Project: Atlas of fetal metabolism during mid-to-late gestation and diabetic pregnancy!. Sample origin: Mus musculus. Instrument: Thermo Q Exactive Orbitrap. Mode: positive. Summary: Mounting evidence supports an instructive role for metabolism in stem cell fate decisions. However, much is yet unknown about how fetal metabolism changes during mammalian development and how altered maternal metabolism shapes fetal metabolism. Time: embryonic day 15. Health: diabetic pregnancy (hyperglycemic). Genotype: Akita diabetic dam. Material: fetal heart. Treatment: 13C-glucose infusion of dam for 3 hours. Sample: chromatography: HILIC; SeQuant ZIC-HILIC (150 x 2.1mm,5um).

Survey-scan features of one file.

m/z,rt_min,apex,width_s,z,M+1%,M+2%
242.1581,11.87,4.7e3,35,-,-,-
246.9223,11.87,4.0e3,46,-,-,-
146.1653,11.92,7.7e4,461,1,10,-
347.1425,11.92,6.8e4,24,1,11,-
487.2137,11.92,2.1e4,21,-,-,-
229.1547,11.92,1.4e4,34,-,-,-
247.1784,11.92,7.8e3,17,-,-,-
147.1016,11.98,1.9e4,24,-,-,-
204.1347,11.98,1.4e4,24,-,-,-
198.1492,11.98,6.6e3,296,-,-,-
387.0304,11.98,6.3e3,30,-,-,-
129.0662,11.98,5.1e3,27,-,-,-
147.1179,12.04,6.7e4,24,-,-,-
213.0945,12.04,3.4e4,75,-,-,-
147.0880,12.04,3.2e4,13,-,-,-
147.1208,12.04,3.0e4,24,-,-,-
285.0695,12.04,1.9e4,27,-,-,-
147.1272,12.04,1.9e4,24,-,-,-
345.0488,12.04,1.7e4,30,-,-,-
423.1830,12.04,1.4e4,24,-,-,-
385.0287,12.04,1.4e4,23,-,-,-
289.0413,12.04,1.3e4,37,-,-,-
346.0452,12.04,1.0e4,30,-,-,-
147.2558,12.04,1.0e4,13,-,-,-
527.2515,12.04,9.7e3,13,-,-,-
307.0512,12.04,9.5e3,24,-,-,-
187.0670,12.04,8.0e3,13,-,-,-
169.0864,12.04,7.8e3,67,-,-,-
331.0164,12.04,7.2e3,30,-,-,-
203.0705,12.04,7.2e3,13,-,-,-
413.1777,12.04,6.3e3,13,-,-,-
174.1492,12.04,4.9e3,51,-,-,-
315.2004,12.09,1.1e5,17,1,15,-
185.0689,12.09,1.0e5,24,-,-,-
250.0511,12.09,9.6e4,77,1,8,10
267.1130,12.09,9.4e4,27,1,12,-
226.0864,12.09,8.4e4,27,1,8,-
191.1028,12.09,7.9e4,24,-,-,-
337.1823,12.09,7.0e4,20,-,-,-
359.1643,12.09,6.5e4,20,-,-,-
